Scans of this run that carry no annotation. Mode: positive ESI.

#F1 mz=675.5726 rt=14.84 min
strong (>30%): 357.2786
medium (5-30%): 163.1500 175.1464 195.1372 201.1634 215.1788 221.1516 229.1913 247.1701 261.1820 275.1969 283.2615 358.2829 673.5037

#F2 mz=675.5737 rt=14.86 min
strong (>30%): 357.2792
medium (5-30%): 195.1371 215.1769 221.1537 235.1661 247.1726 261.1854 275.2033 283.2643 339.2690 358.2821
weak (<5%): 149.1302 161.1313 247.2412

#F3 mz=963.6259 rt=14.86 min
strong (>30%): 337.2751 683.3659 684.3579
medium (5-30%): 347.0928

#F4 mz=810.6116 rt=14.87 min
strong (>30%): 184.0736 492.3121 493.3151
medium (5-30%): 163.1100 163.1525 175.1460 192.0682 201.1631 236.0917 321.2578 339.2691 340.2780 382.1978 494.3187

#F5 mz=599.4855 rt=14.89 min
strong (>30%): 311.2882 319.2277
medium (5-30%): 147.1209 239.0389 293.1376 340.3602 596.6026

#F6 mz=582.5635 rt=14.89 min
strong (>30%): 264.2698
medium (5-30%): 252.2681 265.2702 282.2752 558.0167
weak (<5%): 135.1138 253.2786 283.2789 517.5160

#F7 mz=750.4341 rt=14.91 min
strong (>30%): 709.3782 710.3809 711.3824
medium (5-30%): 345.1678 712.3967
weak (<5%): 121.1020 184.0762 189.1340 338.3023 342.2859 653.3178 693.3523 709.2829 711.3135

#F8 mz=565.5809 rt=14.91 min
strong (>30%): 282.2798 310.3112
medium (5-30%): 133.0632 264.2594 281.2921 283.2821 285.3025 299.3035 309.3297 311.3117 327.3349
weak (<5%): 124.0853 165.1264 284.2879

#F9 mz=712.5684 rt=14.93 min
strong (>30%): 339.2663 414.3018 415.3053
medium (5-30%): 133.1022 134.9816 158.0809 201.1663 211.1487 229.1947 321.2595 597.4805 598.4926 599.4944 709.5012

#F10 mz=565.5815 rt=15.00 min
strong (>30%): 282.2791 310.3101
medium (5-30%): 281.2958 283.2831 299.3042 309.3257 311.3137 327.3395
weak (<5%): 312.3164 328.3462

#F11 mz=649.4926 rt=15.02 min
strong (>30%): 647.4598
medium (5-30%): 128.0309 147.1179 159.1190 189.1705 291.1140 347.1739 348.1854 403.2395 407.2596 441.2938 442.2950 562.4410 563.4425

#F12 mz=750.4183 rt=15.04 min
strong (>30%): 709.3798 710.3826 711.3782
medium (5-30%): 693.3522 712.3796
weak (<5%): 149.0970 184.0668 342.2800 347.1802 357.2721 373.2366 653.3062 711.2972 750.4222

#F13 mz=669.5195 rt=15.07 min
strong (>30%): 147.1194 277.2524 355.0685 373.2335 609.4292 609.4867 622.0212 667.5226

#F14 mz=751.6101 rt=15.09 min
strong (>30%): 357.2786 709.3788 710.3817 711.3789
medium (5-30%): 339.2673 347.1781 358.2810 712.3813
weak (<5%): 195.1392 345.1755 359.2935 693.3596 694.3492 711.2817

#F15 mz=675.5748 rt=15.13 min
strong (>30%): 357.2780
medium (5-30%): 149.1320 163.1482 215.1790 221.1523 247.1686 261.1854 265.2523 275.1991 283.2622 311.2721 321.2552 339.2681 358.2817

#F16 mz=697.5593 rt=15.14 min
strong (>30%): 323.2542 401.2634 414.2955
medium (5-30%): 123.1138 175.1470 215.1787 321.2534 324.2605 339.2667 340.2726 397.2706 402.2755 415.2997 695.5327

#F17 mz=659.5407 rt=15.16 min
strong (>30%): 359.2562
medium (5-30%): 201.1584 247.1629 265.2504 323.2555 357.2800 358.2786 360.2624 657.5087
weak (<5%): 137.0919 159.1091 229.1619 275.1960 600.5132

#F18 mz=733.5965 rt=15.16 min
strong (>30%): 357.2792 359.2955
medium (5-30%): 135.1147 149.1312 189.1642 195.1375 209.1502 215.1800 223.1685 249.1805 339.2722 341.2850 358.2804 360.2979

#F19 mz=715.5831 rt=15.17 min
strong (>30%): 357.2791 359.2915
medium (5-30%): 109.0994 135.1148 149.1324 163.1503 177.1656 195.1398 209.1543 249.1861 263.2029 341.2802 358.2841 360.2956

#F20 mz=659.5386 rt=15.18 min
strong (>30%): 359.2564
medium (5-30%): 323.2538 360.2612 599.4921 657.4968
weak (<5%): 119.0844 135.1182 153.0483 177.1672 185.0270 357.2777 358.2877 361.2618 375.2479

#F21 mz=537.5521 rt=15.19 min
strong (>30%): 282.2790
medium (5-30%): 281.2919 283.2852 299.3050
weak (<5%): 256.2636 284.2921 300.3140

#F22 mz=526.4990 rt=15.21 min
strong (>30%): 236.2359
medium (5-30%): 224.2379 237.2394 254.2436
weak (<5%): 237.2092 255.2552 272.2643

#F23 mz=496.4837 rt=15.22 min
strong (>30%): 236.2380
medium (5-30%): 162.9071 224.2318 237.2411 254.2452
weak (<5%): 123.1159

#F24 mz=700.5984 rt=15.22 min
strong (>30%): 264.2701
medium (5-30%): 252.2684 265.2704 282.2798 520.5109
weak (<5%): 253.2758 256.2641 266.2709 401.2727 490.4825 575.5007 682.5626 683.5532 698.4694

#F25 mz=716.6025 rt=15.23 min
strong (>30%): 323.2713 341.2842 416.3148 417.3223
medium (5-30%): 135.1147 177.1292 191.1431 252.1575 280.1929 324.2735 342.2875 418.3195
weak (<5%): 147.1158 227.1776

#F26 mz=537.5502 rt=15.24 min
strong (>30%): 282.2787
medium (5-30%): 281.2943 283.2818 299.3061
weak (<5%): 284.2863 300.3081

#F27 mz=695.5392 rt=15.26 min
strong (>30%): 321.2424 322.2408
medium (5-30%): 117.0901 167.0803 190.8991 191.1768 264.2679 294.2389 319.2252 397.2709 401.2690 573.4717

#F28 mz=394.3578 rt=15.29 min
strong (>30%): 134.0957 322.2530
medium (5-30%): 135.0910 323.2492 379.3203

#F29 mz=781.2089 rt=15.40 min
strong (>30%): 167.0544 223.0629 287.0111 299.0646 301.0579 355.0664 356.0707 357.0688 358.0707 359.0294 360.0341 361.0297 371.1033 373.1049

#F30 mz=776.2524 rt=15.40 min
strong (>30%): 223.0635 299.0623 355.0695 356.0694 359.0279
medium (5-30%): 225.0414 285.0103 297.0840 300.0620 357.0693 360.0273 371.1046 373.0844 429.0900

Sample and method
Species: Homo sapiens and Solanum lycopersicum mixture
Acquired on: maXis
Material: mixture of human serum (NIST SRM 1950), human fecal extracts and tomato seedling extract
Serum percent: 0
Extract: 70/30 methanol/water, SPE Oasis HLB
Study: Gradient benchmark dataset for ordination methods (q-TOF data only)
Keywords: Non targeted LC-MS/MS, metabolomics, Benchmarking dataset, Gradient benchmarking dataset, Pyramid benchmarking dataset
